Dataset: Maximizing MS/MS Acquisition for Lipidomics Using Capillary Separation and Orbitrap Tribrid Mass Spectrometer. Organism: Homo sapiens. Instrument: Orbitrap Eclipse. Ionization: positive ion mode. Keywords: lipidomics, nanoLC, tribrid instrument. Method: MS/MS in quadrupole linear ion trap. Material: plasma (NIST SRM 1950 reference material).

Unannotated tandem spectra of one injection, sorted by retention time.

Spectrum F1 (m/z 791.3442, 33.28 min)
184.0401 (100%), 315.3441 (30%), 314.3190 (14%), 668.6110 (9%), 733.5190 (6%), 775.3591 (6%), 264.2910 (4%), 651.5540 (4%), 146.9470 (3%), 609.3930 (2%)

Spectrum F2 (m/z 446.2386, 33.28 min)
98.9420 (100%), 360.0161 (83%), 203.1000 (29%), 72.9951 (25%), 204.2290 (24%), 91.0951 (22%), 358.9810 (22%), 341.9130 (14%), 205.0990 (12%), 148.9841 (11%), 185.0610 (10%), 166.8840 (9%), 139.0760 (8%), 359.4080 (7%), 225.2480 (7%), 71.0081 (7%), 185.9500 (6%), 203.8460 (6%), 54.9530 (6%), 149.9080 (5%), 167.9890 (5%), 74.0261 (5%), 225.9810 (4%), 91.9791 (4%), 242.1511 (4%), 224.0891 (4%), 269.1350 (4%), 140.0630 (4%)

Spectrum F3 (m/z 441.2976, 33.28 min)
99.0930 (100%), 352.1590 (36%), 159.0950 (11%), 381.3480 (8%), 153.0931 (6%), 95.0370 (5%), 123.1090 (5%), 121.0990 (4%), 56.9370 (4%), 315.1610 (4%), 71.0780 (4%), 341.4200 (4%), 85.0111 (4%), 265.2480 (4%), 181.0130 (3%), 134.9850 (3%), 405.4000 (3%), 385.0201 (3%), 69.0470 (3%), 380.9550 (3%), 198.8620 (2%), 111.1050 (2%), 171.0411 (2%), 339.2830 (2%), 329.0201 (2%)

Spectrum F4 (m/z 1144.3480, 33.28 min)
354.9791 (100%), 356.1000 (90%), 285.0570 (72%), 357.0611 (68%), 359.0881 (54%), 285.9400 (47%), 358.1500 (43%), 360.8511 (32%), 359.9820 (30%), 300.0410 (27%), 344.8591 (25%), 167.0290 (25%), 298.8990 (21%), 286.9480 (21%), 148.9650 (20%), 301.0430 (17%), 429.9070 (16%), 299.2640 (15%), 225.9690 (14%), 429.0751 (14%), 363.0880 (14%), 637.4260 (12%), 168.9130 (11%), 816.5270 (11%), 281.0320 (11%), 736.1100 (11%), 418.9550 (10%), 90.9090 (10%)

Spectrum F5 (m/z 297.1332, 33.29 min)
227.0280 (100%), 225.0600 (48%), 57.0451 (43%), 54.9540 (35%), 73.0250 (26%), 91.0760 (25%), 281.0930 (23%), 283.0980 (21%), 97.0771 (20%), 69.0570 (19%), 80.9870 (17%), 237.2330 (14%), 228.9551 (13%), 74.9980 (13%), 71.0681 (13%), 83.0390 (13%), 133.0580 (13%), 95.1061 (12%), 226.0161 (12%), 111.1480 (11%), 279.2401 (10%), 92.9840 (10%), 85.0790 (10%), 195.0030 (8%), 109.0990 (7%), 139.0321 (7%), 59.0041 (6%), 199.0930 (6%)

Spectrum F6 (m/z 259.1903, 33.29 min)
259.1920 (100%), 122.9461 (36%), 217.1871 (29%), 128.9340 (28%), 147.0340 (22%), 56.9690 (18%), 184.9761 (16%), 81.0580 (16%), 82.9451 (16%), 105.1191 (14%), 54.9050 (14%), 189.1320 (14%), 213.1140 (14%), 160.9740 (14%), 174.9261 (14%), 109.0210 (13%), 111.0420 (11%), 119.1351 (11%), 143.0211 (11%), 70.9890 (10%), 157.0121 (10%), 241.0300 (9%), 163.0250 (9%), 121.0911 (9%), 135.1111 (8%), 199.1630 (7%), 130.9970 (7%), 124.9270 (7%)

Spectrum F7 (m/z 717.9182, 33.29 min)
512.9800 (100%), 386.7460 (86%), 470.8521 (74%), 608.0270 (72%), 580.9230 (68%), 516.8400 (57%), 428.9320 (53%), 544.8651 (44%), 184.0891 (38%), 485.9270 (32%), 443.6950 (29%), 401.7321 (27%), 358.7621 (23%), 402.8151 (22%), 469.8521 (19%), 427.6720 (17%), 593.9810 (16%), 523.8271 (16%), 566.7890 (15%), 495.8300 (14%), 497.7000 (14%), 565.6851 (14%), 481.9041 (13%), 426.7801 (13%), 567.1161 (11%), 474.8290 (11%), 566.0780 (11%), 373.8860 (10%)

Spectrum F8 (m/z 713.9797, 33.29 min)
382.7960 (100%), 508.9500 (94%), 466.8560 (87%), 424.8791 (83%), 576.8970 (77%), 512.8100 (59%), 604.0390 (50%), 354.7640 (42%), 540.8630 (41%), 439.7551 (36%), 589.9830 (34%), 398.8310 (22%), 481.6761 (19%), 477.7411 (19%), 482.1100 (18%), 561.9861 (17%), 508.5860 (16%), 423.9800 (14%), 397.7800 (13%), 524.8441 (13%), 470.9250 (13%), 440.1471 (10%), 482.8221 (10%), 465.7451 (9%), 398.2630 (9%), 541.3431 (8%), 513.6600 (8%), 563.0720 (7%)

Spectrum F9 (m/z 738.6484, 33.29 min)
184.0871 (100%), 599.4940 (35%), 185.0350 (27%), 535.8940 (13%), 508.8011 (13%), 681.4500 (11%), 617.9770 (10%), 313.2391 (8%), 185.9530 (7%), 593.6331 (4%), 467.7700 (3%), 574.6901 (3%), 481.0651 (3%), 511.7851 (3%), 722.3280 (3%), 424.8390 (3%), 499.9550 (3%), 82.9280 (2%), 425.4621 (2%), 146.8410 (2%), 337.0600 (2%), 723.5870 (2%), 459.3560 (2%), 394.0210 (2%), 551.6141 (2%), 409.6530 (2%), 563.4410 (2%), 522.8090 (2%)

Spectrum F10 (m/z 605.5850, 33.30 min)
264.1970 (100%), 265.2120 (95%), 346.3200 (53%), 299.3040 (48%), 570.6050 (46%), 283.2061 (17%), 236.2471 (14%), 252.2080 (12%), 282.2370 (12%), 237.2850 (10%), 95.0990 (10%), 82.9930 (8%), 253.2720 (7%), 109.1110 (7%), 587.5640 (7%), 71.0431 (5%), 68.9320 (4%), 67.0170 (4%), 121.0930 (3%), 97.0611 (3%), 254.1750 (3%), 251.2980 (3%), 134.9741 (3%), 587.9550 (3%), 149.0620 (3%), 340.3751 (3%), 298.9561 (2%), 137.1380 (2%)

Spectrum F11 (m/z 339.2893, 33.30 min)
97.1060 (100%), 57.0090 (91%), 83.0290 (85%), 69.0431 (78%), 81.0740 (64%), 283.1850 (62%), 95.0871 (57%), 71.0660 (50%), 121.1350 (50%), 135.1130 (42%), 111.0900 (41%), 54.8951 (40%), 304.2560 (40%), 149.1000 (37%), 322.3590 (35%), 98.0670 (30%), 109.0780 (30%), 66.9770 (25%), 107.0620 (25%), 100.0880 (22%), 126.0950 (21%), 112.1010 (20%), 321.2330 (18%), 114.0611 (18%), 123.1510 (17%), 84.1200 (16%), 167.1460 (15%), 93.0341 (15%)

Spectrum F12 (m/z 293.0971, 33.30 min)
123.0370 (100%), 101.0830 (83%), 148.9740 (30%), 275.1281 (16%), 57.0360 (15%), 58.9400 (14%), 95.1301 (12%), 208.9980 (10%), 197.0360 (10%), 69.0440 (10%), 177.1610 (8%), 71.0660 (8%), 121.0721 (7%), 81.0340 (7%), 181.1940 (7%), 237.0381 (6%), 111.1071 (6%), 83.0500 (6%), 247.3040 (5%), 169.0821 (5%), 135.0321 (5%), 233.1260 (5%), 215.1461 (5%), 193.0030 (5%), 106.9771 (5%), 175.0021 (4%), 109.0501 (4%), 257.2180 (4%)

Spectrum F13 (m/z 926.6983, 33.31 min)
867.6540 (100%), 743.7700 (59%), 146.8801 (13%), 86.0640 (11%), 592.4850 (6%), 262.3080 (6%), 721.8130 (6%), 532.3390 (5%), 780.6680 (5%), 782.4700 (5%), 435.4450 (5%), 184.0471 (5%), 624.7750 (5%), 836.0370 (5%), 605.4221 (4%), 494.0640 (4%), 523.5660 (4%), 254.2931 (4%), 495.1800 (4%), 478.4850 (4%), 312.9410 (4%), 670.6370 (4%), 141.1471 (4%), 863.7980 (4%), 848.8690 (3%), 339.4171 (3%), 775.8120 (3%), 468.1611 (3%)

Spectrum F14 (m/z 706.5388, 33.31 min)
184.0150 (100%), 185.0480 (11%), 186.1650 (3%), 86.0600 (3%)

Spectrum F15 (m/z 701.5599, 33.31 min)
184.0390 (100%), 185.0721 (15%), 86.0851 (6%), 507.3930 (5%), 220.9160 (5%), 73.0551 (5%), 355.2200 (5%), 373.1721 (4%), 299.2731 (3%), 241.2200 (3%), 561.5610 (3%), 226.9250 (3%), 301.0280 (3%), 297.2280 (3%), 223.1060 (3%), 312.8920 (3%), 490.4470 (2%), 89.0200 (2%), 239.0080 (2%), 339.0560 (2%), 226.1600 (2%)

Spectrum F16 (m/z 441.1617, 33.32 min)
99.0691 (100%), 352.0880 (42%), 159.0640 (12%), 385.2850 (9%), 356.6880 (8%), 357.1360 (7%), 381.3520 (6%), 56.9470 (5%), 69.0940 (5%), 95.0320 (5%), 203.0361 (4%), 97.0241 (4%), 181.1410 (4%), 83.0980 (4%), 381.0030 (4%), 371.0920 (4%), 111.0940 (3%), 85.1031 (3%), 80.9780 (3%), 127.1280 (3%), 125.0921 (3%), 70.9370 (2%), 352.7290 (2%), 315.0310 (2%), 134.9871 (2%), 329.0351 (2%), 129.0341 (2%), 341.2210 (2%)

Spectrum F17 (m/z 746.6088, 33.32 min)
184.0650 (100%), 185.1020 (17%), 287.1900 (9%), 623.5160 (8%), 86.1160 (5%), 146.8850 (4%), 606.6930 (3%), 286.3300 (3%), 262.3170 (2%), 104.0950 (2%)

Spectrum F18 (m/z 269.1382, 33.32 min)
99.0880 (100%), 56.9501 (53%), 100.0530 (49%), 55.0150 (38%), 70.9520 (24%), 81.0620 (14%), 56.0091 (12%), 109.1150 (11%), 68.9440 (11%), 228.0541 (10%), 199.1250 (9%), 83.0250 (8%), 154.1100 (8%), 42.9541 (8%), 87.9741 (7%), 252.1720 (7%), 155.8591 (7%), 59.0320 (6%), 94.0761 (6%), 182.7940 (6%), 199.9600 (6%), 70.0260 (6%), 97.9350 (5%), 235.1071 (5%), 107.0961 (4%), 147.0201 (4%), 142.1590 (4%), 85.1070 (4%)

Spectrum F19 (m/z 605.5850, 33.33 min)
571.5740 (100%), 265.2510 (64%), 299.2980 (58%), 266.2200 (56%), 347.3730 (48%), 264.1981 (41%), 300.2280 (40%), 346.2870 (30%), 588.6900 (28%), 95.0601 (15%), 284.1920 (12%), 81.0150 (12%), 85.0200 (11%), 282.2610 (10%), 83.1150 (10%), 237.1971 (9%), 111.0951 (8%), 97.1001 (8%), 346.6660 (7%), 236.2140 (7%), 255.2590 (7%), 83.9311 (6%), 238.1200 (6%), 416.2171 (6%), 480.8411 (6%), 284.8080 (6%), 418.7870 (5%), 283.1981 (5%)

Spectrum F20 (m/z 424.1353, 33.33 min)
99.0360 (100%), 353.6990 (19%), 354.1891 (12%), 56.9980 (10%), 201.9921 (9%), 351.9810 (9%), 70.9851 (8%), 133.0670 (7%), 381.6530 (7%), 239.0531 (6%), 69.0180 (6%), 123.0061 (5%), 83.0610 (5%), 89.0810 (5%), 176.9981 (5%), 184.1130 (5%), 406.1180 (4%), 83.8660 (4%), 157.0100 (4%), 283.9050 (4%), 407.4041 (4%), 282.9770 (3%), 54.9280 (3%), 397.6670 (3%), 322.3410 (3%), 324.1560 (3%), 336.9030 (3%), 193.1420 (3%)

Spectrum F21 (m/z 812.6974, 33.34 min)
184.0511 (100%), 265.3300 (22%), 264.3260 (22%), 185.0060 (14%), 266.2310 (6%), 634.6741 (6%), 796.7300 (5%), 86.1050 (4%), 616.7000 (3%), 283.2600 (2%), 633.6650 (2%), 125.0591 (2%)

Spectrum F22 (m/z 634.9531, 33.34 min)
265.2470 (100%), 264.3030 (81%), 468.8620 (42%), 266.2880 (37%), 552.9800 (36%), 510.9110 (34%), 384.6980 (29%), 356.7350 (23%), 426.6900 (19%), 441.7460 (18%), 399.8240 (18%), 283.3311 (16%), 483.8990 (15%), 525.9291 (14%), 253.2350 (14%), 427.0381 (14%), 616.7910 (13%), 282.2670 (12%), 400.6711 (10%), 440.8590 (9%), 483.5700 (9%), 398.6841 (8%), 252.2110 (8%), 385.1390 (8%), 482.8460 (7%), 284.2940 (6%), 455.8581 (4%), 525.4351 (4%)

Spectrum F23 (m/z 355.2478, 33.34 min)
285.0540 (100%), 73.0711 (81%), 91.0770 (75%), 249.1411 (25%), 267.0291 (15%), 268.9691 (10%), 151.1630 (8%), 277.1801 (8%), 165.0510 (8%), 221.1281 (8%), 95.1040 (7%), 108.9630 (7%), 122.9780 (6%), 193.1321 (5%), 337.2540 (5%), 161.0690 (5%), 101.1030 (5%), 147.0770 (5%), 83.0900 (4%), 84.9970 (4%), 148.9080 (4%), 66.9710 (4%), 189.0690 (4%), 71.0770 (4%), 137.0280 (4%), 199.1850 (4%), 107.0930 (4%), 175.0710 (3%)

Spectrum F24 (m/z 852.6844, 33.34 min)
184.1340 (100%), 670.6630 (74%), 794.7010 (65%), 669.5991 (20%), 185.1451 (14%), 86.0220 (10%), 793.7820 (7%), 146.9240 (7%), 668.6591 (7%), 671.2681 (4%), 795.4540 (3%), 630.7880 (3%), 741.5500 (2%), 87.0161 (2%)

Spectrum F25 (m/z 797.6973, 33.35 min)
184.0190 (100%), 265.2831 (32%), 264.3230 (18%), 184.9870 (13%), 266.2411 (10%), 86.1221 (4%), 267.2921 (3%), 617.6210 (3%)

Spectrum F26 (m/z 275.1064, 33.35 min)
105.0650 (100%), 196.9200 (32%), 123.0880 (28%), 257.2560 (26%), 148.9301 (23%), 197.2360 (22%), 95.0580 (17%), 121.1040 (14%), 201.1240 (13%), 163.0140 (12%), 233.1531 (11%), 109.0321 (11%), 56.9510 (10%), 215.1630 (10%), 146.9840 (10%), 68.9100 (10%), 92.9570 (10%), 111.0810 (10%), 135.0530 (9%), 85.0010 (9%), 164.9360 (9%), 81.0480 (9%), 133.0831 (8%), 106.9721 (8%), 151.0530 (8%), 175.0330 (8%), 172.9211 (7%), 117.0170 (6%)

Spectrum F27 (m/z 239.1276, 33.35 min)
221.0320 (100%), 91.0561 (84%), 89.0581 (37%), 57.0300 (36%), 95.0841 (27%), 123.0760 (21%), 133.1320 (21%), 105.0570 (20%), 109.0770 (17%), 119.1220 (17%), 72.9790 (17%), 71.0290 (15%), 137.0520 (14%), 193.1430 (14%), 97.0770 (13%), 83.0990 (12%), 151.0040 (11%), 183.0511 (11%), 210.9680 (11%), 160.9480 (10%), 54.9400 (10%), 68.9790 (10%), 197.0250 (9%), 85.0491 (9%), 163.1491 (9%), 134.9810 (9%), 165.1530 (9%), 66.8970 (8%)

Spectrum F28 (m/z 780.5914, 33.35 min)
597.5700 (100%), 184.1010 (96%), 721.5430 (50%), 146.9651 (40%), 575.5571 (26%), 86.1050 (19%), 465.2540 (4%), 124.9790 (2%)

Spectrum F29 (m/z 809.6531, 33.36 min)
184.0540 (100%), 626.6561 (24%), 185.0560 (15%), 750.6370 (14%), 146.9980 (7%), 86.0960 (7%), 604.6610 (4%)

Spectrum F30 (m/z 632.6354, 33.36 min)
265.2860 (100%), 264.2570 (67%), 266.3060 (33%), 283.3490 (17%), 468.8900 (14%), 552.9770 (11%), 384.7380 (10%), 282.2880 (10%), 616.6240 (9%), 284.2231 (9%), 426.7510 (8%), 252.2260 (7%), 525.8480 (6%), 253.2761 (5%), 510.8000 (5%), 399.6790 (5%), 483.8360 (4%), 356.6880 (4%), 262.1941 (3%), 337.2130 (3%), 440.7490 (3%), 441.7591 (3%), 427.4021 (2%), 398.7420 (2%)

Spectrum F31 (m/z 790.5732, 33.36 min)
184.0910 (100%), 185.0230 (27%), 186.1060 (11%), 731.5310 (7%), 86.0751 (7%)

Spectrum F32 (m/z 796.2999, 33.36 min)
184.0690 (100%), 265.2290 (32%), 264.2810 (31%), 266.2680 (8%), 184.9920 (5%), 616.6010 (4%), 618.6611 (3%), 283.2850 (3%), 737.5800 (3%), 253.2170 (2%), 634.6200 (2%)

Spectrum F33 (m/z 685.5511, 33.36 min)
685.5430 (100%), 570.6191 (60%), 667.6891 (11%), 359.1060 (7%), 649.6430 (6%), 429.9791 (5%), 184.0020 (5%), 81.0120 (4%), 360.0650 (4%), 284.0480 (4%), 239.1290 (4%), 202.0430 (4%), 149.1480 (3%), 299.2430 (3%), 429.0340 (3%), 280.3130 (3%), 225.1401 (3%), 300.1161 (2%), 650.2321 (2%), 409.0311 (2%), 356.0620 (2%), 73.0041 (2%), 285.0720 (2%), 668.1690 (2%), 650.5961 (2%), 340.8760 (2%), 155.0300 (2%), 265.2721 (2%)

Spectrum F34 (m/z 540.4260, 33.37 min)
340.3290 (100%), 540.4290 (91%), 123.0830 (27%), 340.8011 (12%), 283.2081 (12%), 339.9901 (12%), 133.0570 (10%), 393.1241 (8%), 366.1701 (7%), 202.1480 (7%), 334.7950 (6%), 422.3820 (6%), 487.3331 (6%), 284.1090 (6%), 303.0990 (6%), 301.0251 (5%), 375.7830 (5%), 298.8930 (5%), 284.9331 (5%), 418.9950 (5%), 70.9160 (4%), 476.7791 (4%), 376.4560 (4%), 302.0710 (4%), 286.0440 (4%), 445.1210 (4%), 327.2700 (4%), 504.5621 (3%)

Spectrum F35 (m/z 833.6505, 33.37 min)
650.6450 (100%), 184.0410 (70%), 774.5770 (46%), 833.6600 (32%), 147.0271 (17%), 185.1080 (16%), 649.5100 (8%), 186.0121 (7%), 628.7920 (3%), 628.4680 (2%), 71.0540 (2%), 87.0771 (2%)

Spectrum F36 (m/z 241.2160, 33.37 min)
56.9480 (100%), 68.9771 (79%), 223.1770 (53%), 95.1021 (49%), 54.9450 (46%), 105.0050 (42%), 71.0290 (38%), 97.0980 (34%), 185.1360 (33%), 92.9581 (30%), 81.0450 (27%), 156.9500 (23%), 145.0730 (23%), 135.0991 (22%), 66.9760 (22%), 195.1511 (21%), 85.1060 (21%), 171.1131 (21%), 123.0570 (20%), 90.9780 (20%), 199.1361 (19%), 113.9870 (18%), 107.0041 (18%), 154.9781 (17%), 124.9680 (17%), 73.0600 (16%), 121.0901 (15%), 119.0930 (15%)

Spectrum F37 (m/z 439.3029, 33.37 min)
383.1710 (100%), 327.0100 (78%), 56.9780 (10%), 379.3170 (8%), 85.0490 (3%), 421.3260 (3%), 95.0951 (2%)

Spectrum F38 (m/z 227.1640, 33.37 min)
54.9831 (100%), 83.0981 (50%), 73.0530 (20%), 95.0690 (4%), 209.1611 (4%), 100.0960 (4%), 121.0240 (4%), 56.9711 (4%), 81.0990 (3%), 69.0221 (2%), 107.0710 (2%), 109.1420 (2%)

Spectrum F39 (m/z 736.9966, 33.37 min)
658.9570 (100%), 553.0250 (69%), 510.8641 (50%), 619.6600 (49%), 184.0701 (41%), 525.6870 (30%), 442.6680 (28%), 384.8860 (27%), 537.8580 (25%), 426.4710 (24%), 577.8860 (22%), 616.8010 (21%), 509.8760 (21%), 514.1951 (20%), 484.0150 (18%), 515.3511 (18%), 609.0510 (17%), 386.7431 (17%), 75.9571 (16%), 511.2400 (16%), 470.6660 (15%), 593.1470 (15%), 412.8630 (15%), 613.4930 (15%), 427.8370 (14%), 526.0550 (14%), 466.6570 (14%), 623.6871 (14%)

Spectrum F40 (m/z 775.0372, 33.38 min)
315.3070 (100%), 314.2621 (57%), 509.9130 (23%), 467.8330 (20%), 184.0010 (20%), 425.8500 (13%), 513.8651 (11%), 714.9771 (11%), 383.7550 (10%), 605.1171 (9%), 482.8030 (9%), 577.8740 (9%), 541.8850 (8%), 239.1030 (8%), 440.8110 (7%), 225.0990 (5%), 240.1900 (5%), 525.8740 (5%), 466.8490 (4%), 222.2841 (4%), 590.9040 (4%), 542.2411 (4%), 226.1051 (4%), 295.0261 (4%), 514.8580 (3%), 299.0731 (3%), 592.5571 (3%), 382.6950 (3%)

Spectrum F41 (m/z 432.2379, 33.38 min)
119.1050 (100%), 135.0670 (39%), 99.0880 (7%), 167.0450 (5%), 69.0240 (4%), 128.9981 (4%), 359.8971 (3%), 146.9430 (3%), 361.8380 (2%), 281.1651 (2%), 168.0030 (2%), 177.2131 (2%), 159.0061 (2%), 133.0740 (2%)

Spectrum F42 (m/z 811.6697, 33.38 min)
184.1091 (100%), 264.2711 (33%), 265.2310 (20%), 633.6760 (9%), 185.0011 (6%), 795.6890 (6%), 615.7181 (4%), 282.2801 (4%), 252.2970 (3%)

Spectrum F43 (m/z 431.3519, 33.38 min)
167.0600 (100%), 360.9720 (63%), 413.3121 (24%), 164.9711 (20%), 57.0420 (19%), 193.1781 (16%), 358.8130 (13%), 203.0591 (13%), 343.0081 (13%), 91.0400 (12%), 166.0741 (12%), 207.0471 (12%), 82.9470 (11%), 216.8951 (10%), 375.2270 (10%), 95.0220 (10%), 69.0541 (10%), 179.1010 (9%), 235.0771 (9%), 133.0580 (9%), 175.0420 (8%), 85.0091 (8%), 151.0850 (8%), 177.0471 (7%), 221.1480 (7%), 159.0111 (7%), 148.9770 (7%), 205.1431 (7%)

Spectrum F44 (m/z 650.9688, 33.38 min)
264.2600 (100%), 263.2610 (99%), 262.2701 (85%), 265.2170 (70%), 631.6151 (56%), 549.9540 (30%), 507.9830 (19%), 465.8751 (18%), 184.0150 (16%), 283.2490 (14%), 280.3010 (13%), 613.7620 (12%), 282.2711 (10%), 252.2060 (10%), 381.8480 (10%), 251.1190 (9%), 250.1250 (9%), 581.7610 (9%), 373.9011 (8%), 381.4231 (8%), 550.3240 (7%), 355.6971 (7%), 263.8850 (7%), 523.1280 (7%), 423.7910 (6%), 641.1360 (6%), 291.2261 (6%), 525.9320 (5%)

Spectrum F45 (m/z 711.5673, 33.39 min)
570.5831 (100%), 599.4141 (24%), 655.5891 (17%), 571.0070 (8%), 225.1600 (5%), 574.8380 (4%), 272.3380 (4%), 80.9990 (3%), 69.0351 (3%), 83.0810 (3%), 344.0320 (3%), 652.2081 (3%), 654.5410 (3%), 675.7161 (2%), 600.0290 (2%), 652.8911 (2%), 224.8260 (2%), 537.0600 (2%), 655.9020 (2%), 109.1380 (2%), 346.3311 (2%)

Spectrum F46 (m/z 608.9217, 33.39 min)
356.0990 (100%), 355.0710 (67%), 299.0690 (16%), 284.9430 (15%), 300.0380 (14%), 91.1100 (13%), 511.0011 (13%), 239.0570 (11%), 221.0551 (11%), 468.8221 (10%), 222.0360 (9%), 239.9270 (9%), 167.0541 (7%), 286.0960 (7%), 575.6350 (6%), 420.0421 (6%), 384.7371 (6%), 483.7381 (5%), 416.1490 (5%), 593.7340 (5%), 148.9270 (5%), 542.9921 (4%), 399.6750 (4%), 426.6820 (4%), 228.9130 (4%), 420.8340 (4%), 373.0170 (3%), 402.4280 (3%)

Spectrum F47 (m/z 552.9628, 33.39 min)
384.7640 (100%), 426.8330 (63%), 468.8970 (38%), 356.6640 (27%), 510.9880 (18%), 239.0890 (6%), 383.6930 (5%), 222.9880 (4%), 240.0730 (4%), 221.0051 (4%), 222.1841 (4%), 241.1740 (4%), 241.9850 (3%), 298.0660 (3%), 225.0540 (3%), 226.0680 (3%), 224.0480 (3%), 148.9520 (3%), 300.9460 (3%), 355.7500 (3%), 297.0490 (3%), 371.1381 (2%), 299.1851 (2%), 295.0710 (2%), 169.1400 (2%)

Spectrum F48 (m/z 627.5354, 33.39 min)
341.2950 (100%), 80.9950 (24%), 95.1160 (24%), 239.1660 (20%), 91.0180 (19%), 240.0320 (17%), 226.9721 (15%), 105.0620 (15%), 109.1310 (14%), 85.1131 (14%), 71.0800 (14%), 226.1091 (13%), 372.1650 (12%), 119.0891 (11%), 93.0490 (11%), 225.0791 (11%), 222.0870 (10%), 97.0860 (10%), 299.1050 (9%), 123.0880 (9%), 300.9650 (9%), 241.0271 (9%), 395.2361 (9%), 67.0061 (7%), 82.9520 (7%), 156.9871 (7%), 203.0880 (6%), 129.0200 (6%)

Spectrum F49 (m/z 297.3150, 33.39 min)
56.9711 (100%), 225.1070 (85%), 227.1440 (85%), 226.8041 (74%), 54.9030 (71%), 68.9710 (46%), 90.9960 (44%), 283.0330 (43%), 72.9930 (40%), 80.9980 (40%), 83.0390 (36%), 281.0590 (31%), 229.0370 (25%), 71.0300 (24%), 225.8720 (23%), 133.0670 (22%), 85.0390 (21%), 94.9700 (21%), 226.1760 (19%), 111.0581 (19%), 123.0530 (18%), 107.0380 (15%), 74.9880 (14%), 181.1340 (12%), 279.3070 (12%), 149.0790 (12%), 255.2260 (11%), 93.0210 (9%)

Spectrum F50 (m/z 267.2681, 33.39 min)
56.9851 (100%), 98.9591 (25%), 69.0520 (23%), 95.1041 (21%), 149.1040 (18%), 97.1090 (17%), 109.1251 (17%), 123.0501 (16%), 133.1460 (16%), 153.0500 (16%), 135.0840 (14%), 151.0431 (13%), 147.0971 (13%), 107.1080 (12%), 121.1051 (12%), 249.0661 (12%), 207.1490 (12%), 111.1080 (12%), 54.9920 (11%), 225.1441 (11%), 165.1480 (11%), 81.0231 (11%), 230.9530 (11%), 100.9380 (10%), 85.0131 (10%), 137.0211 (9%), 169.0941 (9%), 119.1150 (9%)

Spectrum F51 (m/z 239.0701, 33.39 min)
239.0670 (100%), 221.0650 (59%), 91.0331 (42%), 105.0501 (32%), 44.9171 (30%), 57.0270 (29%), 72.9170 (24%), 95.0420 (24%), 123.0370 (20%), 69.0570 (14%), 81.0170 (13%), 82.9691 (12%), 137.1221 (12%), 58.9650 (10%), 133.0890 (10%), 109.0710 (9%), 97.0150 (9%), 179.0441 (9%), 162.9960 (8%), 119.0370 (8%), 165.0650 (7%), 175.1031 (6%), 196.9660 (6%), 203.1070 (6%), 92.9861 (5%), 70.9840 (5%), 193.0140 (5%), 161.0680 (5%)
